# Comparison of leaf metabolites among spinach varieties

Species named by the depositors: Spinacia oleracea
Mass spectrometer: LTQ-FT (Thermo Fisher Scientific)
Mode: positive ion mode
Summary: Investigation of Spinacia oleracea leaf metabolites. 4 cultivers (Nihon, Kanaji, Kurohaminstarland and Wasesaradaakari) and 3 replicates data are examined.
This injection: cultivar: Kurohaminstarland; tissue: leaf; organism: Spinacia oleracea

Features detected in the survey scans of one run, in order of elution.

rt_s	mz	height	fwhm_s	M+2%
1377	609.217	1.0e5	9	-
1377	626.244	4.7e4	11	-
1377	477.321	4.4e4	7	-
1385	380.032	6.6e4	41	-
1387	376.038	2.3e5	14	-
1387	1119.520	1.2e5	9	24
1387	827.406	1.1e5	9	-
1387	1136.546	6.4e4	9	-
1387	519.331	6.2e4	18	-
1387	973.463	5.6e4	10	-
1394	378.035	2.2e5	34	-
1394	448.217	1.2e5	11	-
1394	432.194	4.8e4	7	-
1396	1251.561	1.1e5	8	26
1396	473.201	7.9e4	11	-
1396	695.363	7.0e4	20	-
1398	490.228	9.9e4	8	-
1400	291.097	2.0e5	9	-
1404	817.218	5.5e5	9	10
1404	817.181	7.2e4	7	-
1409	376.039	2.3e5	11	-
1413	622.212	5.8e4	12	-
1418	847.228	1.1e6	12	12
1418	380.032	7.1e4	32	-
1421	817.218	2.7e5	10	-
1421	378.035	2.2e5	20	-
1421	509.128	8.9e4	10	-
1421	377.041	5.2e4	46	-
1423	495.331	5.6e4	14	-
1425	235.181	1.3e5	13	-
1425	509.092	6.5e4	10	-
1425	693.276	4.5e4	8	-
1429	592.202	6.2e4	9	-
1436	523.108	6.6e4	10	-
1443	694.161	2.5e5	12	7
1443	1032.224	1.3e5	14	19
1443	715.081	6.7e4	16	-
1443	380.032	6.3e4	35	-
1443	696.107	5.8e4	14	-
1443	1015.198	5.8e4	14	-
1443	677.134	5.2e4	19	-
1443	947.344	5.0e4	22	24
1443	865.140	4.9e4	14	-
1443	485.107	4.8e4	10	-
1450	847.229	5.0e4	10	-
1453	378.035	2.1e5	28	-
1455	376.038	2.9e5	86	-
1465	1062.235	4.9e4	13	-
1467	523.122	1.1e5	13	6
1467	1045.152	5.1e4	11	-
1467	542.081	4.5e4	13	-
1469	523.107	4.2e6	13	2
1469	1045.209	6.3e5	11	17
1469	261.554	1.3e5	11	-
1469	261.552	4.6e4	13	-
1470	377.041	4.5e4	19	-
1475	679.296	1.2e5	10	-
1478	378.035	1.9e5	24	-
1488	376.038	2.1e5	9	-
1497	679.297	1.1e6	9	6
1497	811.417	6.3e4	44	-
1502	378.035	2.0e5	11	-
1507	523.144	4.8e4	7	-
1509	378.035	2.0e5	16	-
1509	380.032	6.0e4	51	-
1511	507.113	3.7e5	10	-
1518	268.562	1.7e5	13	-
1518	556.096	5.6e4	13	-
1520	537.123	4.8e6	10	2
1520	1073.239	8.6e5	10	18
1520	376.038	2.4e5	13	-
1520	268.561	1.4e5	7	-
1520	268.566	5.6e4	7	-
1522	537.108	2.9e5	13	-
1522	1145.395	5.3e4	13	-
1522	268.564	5.1e4	10	-
1522	268.559	4.4e4	13	-
1523	547.144	6.0e4	8	-
1528	677.281	8.9e4	8	-
1548	235.181	1.2e5	8	-
1557	765.297	1.8e5	9	-
1570	380.032	6.1e4	63	-
1576	376.039	2.0e5	11	-
1582	376.038	2.7e5	117	-
1582	378.035	2.0e5	69	-
1584	679.368	1.1e5	17	-
1584	1282.604	9.4e4	12	-
1584	503.336	9.2e4	11	-
1584	672.779	6.4e4	9	-
1584	1119.520	5.2e4	12	-
1586	1265.577	4.3e5	12	26
1586	1266.079	9.9e4	9	-
1586	811.416	6.3e4	71	-
1591	224.185	5.6e4	10	-
1591	1089.510	4.8e4	12	-
1593	1133.535	9.2e4	10	-
1596	1150.562	5.9e4	12	-
1596	380.032	5.4e4	10	-
1600	665.389	4.4e4	12	-
1605	378.035	1.9e5	19	-
1605	1367.608	8.7e4	10	-
1605	703.282	6.1e4	10	-
1608	380.032	6.3e4	16	-
1610	825.390	1.6e5	14	11
1610	987.442	9.2e4	14	18
1610	1004.469	4.7e4	14	-
1614	377.041	4.5e4	22	-
1616	839.369	7.6e4	15	-
1616	540.612	5.8e4	90	-
1623	521.092	3.7e6	13	2
1623	260.546	1.2e5	12	-
1623	522.082	6.2e4	10	-
1623	260.542	4.5e4	9	-
1625	1041.178	4.8e5	12	16
1625	376.038	3.0e5	15	-
1625	378.035	2.3e5	37	-
1625	380.032	7.5e4	24	-
1628	235.181	1.4e5	15	-
1631	974.495	4.8e4	14	-
1634	1120.552	1.3e5	9	-
1634	957.468	1.0e5	11	-
1634	663.373	4.9e4	11	-
1636	811.410	1.3e5	15	15
1636	1103.525	1.1e5	13	21
1640	1236.069	4.5e4	9	-
1642	1235.567	3.2e5	11	22
1642	1252.594	8.4e4	11	-
1642	503.336	8.0e4	16	-
1642	657.774	4.8e4	11	-
1649	943.489	1.3e5	9	-
1649	266.232	4.6e4	11	-
1654	376.038	2.7e5	40	-
1654	1103.525	1.5e5	8	21
1654	679.368	1.3e5	8	-
1654	1120.552	1.2e5	11	-
1654	380.032	5.8e4	20	-
1661	1075.530	5.7e4	7	-
1665	378.035	2.1e5	14	-
1665	380.032	7.2e4	20	-
1665	1307.587	5.6e4	8	-
1669	823.374	3.6e5	13	13
1669	1002.453	1.1e5	13	16
1669	985.426	7.6e4	13	14
1669	823.337	5.0e4	11	-
1671	505.097	3.3e5	11	-
1680	535.107	2.2e6	11	3
1680	1069.208	4.5e5	11	17
1680	376.038	2.9e5	27	-
1680	378.035	2.2e5	40	32
1680	235.180	1.7e5	130	-
1680	267.554	5.8e4	9	-
1685	809.395	1.8e5	18	-
1685	988.474	1.5e5	20	14
1690	971.447	2.3e5	19	15
1710	1426.644	6.9e4	10	-
1710	266.232	4.4e4	23	-
1712	1409.617	1.3e5	10	35
1712	724.287	9.2e4	12	-
1717	1324.613	6.9e4	9	34
1720	1307.586	2.8e5	13	28
1720	693.784	5.0e4	9	-
1725	378.035	1.9e5	22	-
1725	439.357	1.2e5	7	-
1725	897.484	5.2e4	12	-
1725	1059.536	4.9e4	9	-
1727	1076.562	8.8e4	9	-
1736	378.035	1.8e5	9	-
1736	317.065	6.8e4	9	-
1740	807.379	5.8e4	17	12
1743	986.458	5.9e4	15	-
1749	235.180	1.3e5	10	-
1751	939.457	6.3e4	9	-
1758	663.373	6.7e4	8	-
1758	953.436	4.9e4	10	-
1759	669.144	9.9e4	10	-
1763	809.394	7.0e4	17	-
1776	378.035	2.2e5	42	-
1776	649.394	5.2e4	7	-
1778	699.155	3.4e5	10	8
1789	439.357	5.9e4	8	-
1789	944.520	5.2e4	8	-
1789	1155.839	4.8e4	15	-
1790	378.035	2.1e5	17	-
1794	1277.576	1.3e5	9	26
1800	807.789	5.1e4	41	-
1802	807.956	7.3e4	37	-
1802	969.546	4.9e4	28	-
1802	808.291	4.7e4	44	-
1802	969.346	4.4e4	44	-
1815	378.035	2.0e5	19	32
1815	1145.535	4.6e4	8	-
1819	683.160	5.3e4	9	-
1821	235.181	1.4e5	19	-
1828	972.479	9.2e4	21	15
1828	439.357	7.6e4	21	-
1829	793.399	1.0e5	23	11
1838	378.035	2.2e5	64	-
1838	235.180	1.6e5	186	-
1840	713.170	3.4e5	9	8
1853	645.291	5.9e4	13	-
